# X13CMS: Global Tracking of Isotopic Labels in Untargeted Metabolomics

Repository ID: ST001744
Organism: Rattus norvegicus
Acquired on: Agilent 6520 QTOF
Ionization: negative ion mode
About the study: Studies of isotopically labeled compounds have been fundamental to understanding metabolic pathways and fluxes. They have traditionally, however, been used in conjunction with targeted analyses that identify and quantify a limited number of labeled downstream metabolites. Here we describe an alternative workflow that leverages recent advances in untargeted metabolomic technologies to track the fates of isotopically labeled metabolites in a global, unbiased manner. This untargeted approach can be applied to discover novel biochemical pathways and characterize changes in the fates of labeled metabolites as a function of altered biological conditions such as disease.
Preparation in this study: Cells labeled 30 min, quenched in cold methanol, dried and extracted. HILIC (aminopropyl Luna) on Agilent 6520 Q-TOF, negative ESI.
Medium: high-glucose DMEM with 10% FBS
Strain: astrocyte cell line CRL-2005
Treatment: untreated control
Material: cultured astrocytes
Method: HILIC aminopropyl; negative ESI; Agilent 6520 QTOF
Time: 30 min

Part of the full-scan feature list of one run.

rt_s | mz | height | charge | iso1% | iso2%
1897 | 202.025 | 2.1e4 | - | - | -
1897 | 203.022 | 1.9e4 | 1 | 11 | -
1901 | 283.026 | 1.2e4 | - | - | -
1905 | 172.957 | 1.5e4 | - | - | -
1968 | 175.041 | 1.3e4 | - | - | -
1986 | 132.029 | 2.6e5 | 1 | 5 | 5
1988 | 301.061 | 4.0e4 | 1 | 15 | 17
1988 | 88.040 | 1.3e4 | - | - | -
1992 | 337.058 | 2.5e4 | - | - | -
1993 | 146.045 | 1.4e6 | 1 | 7 | 8
1993 | 315.077 | 1.1e5 | 1 | 15 | 19
1993 | 102.055 | 6.0e4 | 1 | 11 | -
1993 | 331.049 | 2.9e4 | 1 | 13 | 24
1994 | 128.034 | 4.1e4 | - | - | -
1998 | 228.044 | 2.1e4 | - | - | -
2005 | 168.026 | 4.0e4 | - | - | -
2013 | 662.096 | 4.0e4 | 1 | 27 | 8
2027 | 167.020 | 4.5e4 | - | - | -
2053 | 56.996 | 1.3e4 | - | - | -
2068 | 96.970 | 3.7e4 | - | - | -
2069 | 168.041 | 4.5e4 | 1 | 6 | -
2069 | 182.057 | 1.3e4 | 1 | 10 | -
2070 | 242.078 | 1.1e5 | 1 | 10 | -
2070 | 244.057 | 4.9e4 | 1 | 9 | 3
2129 | 239.015 | 4.5e4 | 1 | 10 | -
2171 | 175.041 | 1.6e4 | - | - | -
2185 | 306.074 | 1.9e4 | 1 | 16 | -
2228 | 375.027 | 1.2e4 | 1 | 26 | 10
2229 | 353.046 | 2.2e5 | 1 | 21 | 8
2243 | 295.040 | 4.9e4 | 1 | 13 | 12
2277 | 172.956 | 2.9e4 | - | - | -
2297 | 526.160 | 4.4e4 | - | - | -
2300 | 527.163 | 1.3e4 | - | - | -
2310 | 318.074 | 3.1e4 | 1 | 15 | 8
2333 | 289.099 | 3.4e5 | 1 | 18 | 6
2333 | 333.089 | 1.5e5 | 1 | 20 | 7
2334 | 355.070 | 4.1e4 | 1 | 20 | -
2335 | 667.183 | 3.5e4 | 1 | 41 | 17
2337 | 307.109 | 1.2e5 | 1 | 18 | 7
2346 | 161.044 | 1.1e5 | 1 | 7 | 3
2351 | 131.034 | 1.4e4 | - | - | -
2354 | 147.029 | 2.3e4 | 1 | 6 | -
2363 | 117.019 | 4.7e5 | 1 | 5 | -
2363 | 139.000 | 1.7e4 | - | - | -
2363 | 99.006 | 1.6e4 | - | - | -
2364 | 73.030 | 2.4e4 | - | - | -
2368 | 133.013 | 4.2e5 | 1 | 5 | 4
2384 | 628.050 | 1.6e4 | 1 | 23 | 9
2385 | 606.069 | 9.9e4 | 1 | 21 | 7
2385 | 302.531 | 2.0e4 | 2 | 23 | -
2385 | 103.003 | 1.6e4 | - | - | -
2390 | 425.077 | 1.7e5 | 1 | 17 | 12
2390 | 447.058 | 2.4e4 | 1 | 18 | -
2391 | 115.003 | 2.9e4 | 1 | 6 | -
2394 | 132.012 | 1.7e4 | - | - | -
2395 | 78.960 | 1.7e4 | - | - | -
2396 | 110.984 | 2.5e4 | - | - | -
2396 | 280.026 | 2.0e4 | 1 | 18 | 13
2396 | 138.970 | 1.6e4 | - | - | -
2397 | 265.040 | 2.4e4 | - | - | -
2403 | 565.042 | 1.6e4 | 1 | 21 | -
2404 | 571.062 | 3.4e4 | 1 | 13 | -
2404 | 523.043 | 3.1e4 | 1 | 21 | 19
2416 | 96.960 | 6.6e5 | - | - | -
2416 | 194.926 | 2.7e5 | - | - | -
2416 | 196.923 | 2.7e4 | - | - | -
2417 | 216.908 | 4.0e4 | - | - | -
2417 | 98.957 | 3.1e4 | - | - | -
2417 | 79.957 | 3.0e4 | - | - | -
2418 | 314.874 | 1.2e4 | - | - | -
2427 | 118.941 | 1.6e4 | - | - | -
2429 | 174.937 | 2.8e4 | - | - | -
2432 | 88.988 | 5.2e4 | - | - | -
2434 | 133.013 | 5.5e4 | 1 | 6 | 6
2434 | 145.013 | 3.9e4 | - | - | -
2448 | 346.053 | 2.9e4 | 1 | 15 | 4
2448 | 194.907 | 2.0e4 | - | - | -
2466 | 121.028 | 7.7e4 | - | - | -
2467 | 165.018 | 5.6e5 | 1 | 9 | 1
2487 | 216.979 | 3.9e4 | 1 | 8 | 7
2487 | 200.985 | 1.2e4 | 1 | 9 | -
2499 | 216.926 | 2.1e4 | - | - | -
2500 | 112.936 | 5.1e4 | - | - | -
2500 | 314.900 | 1.9e4 | - | - | -
2502 | 176.936 | 3.5e4 | - | - | -
2503 | 96.969 | 3.7e5 | 1 | 0 | 1
2503 | 194.945 | 1.2e5 | - | - | -
2503 | 78.959 | 1.1e5 | - | - | -
2503 | 174.946 | 7.0e4 | - | - | -
2503 | 292.921 | 2.3e4 | - | - | -
2532 | 252.922 | 1.4e4 | - | - | -
2553 | 611.139 | 1.2e5 | - | - | -
2553 | 305.065 | 3.2e4 | - | - | -
2554 | 633.120 | 2.0e4 | - | - | -
2556 | 612.141 | 3.3e4 | 1 | 57 | 14
2565 | 194.906 | 2.4e4 | - | - | -
2588 | 194.905 | 1.2e4 | - | - | -
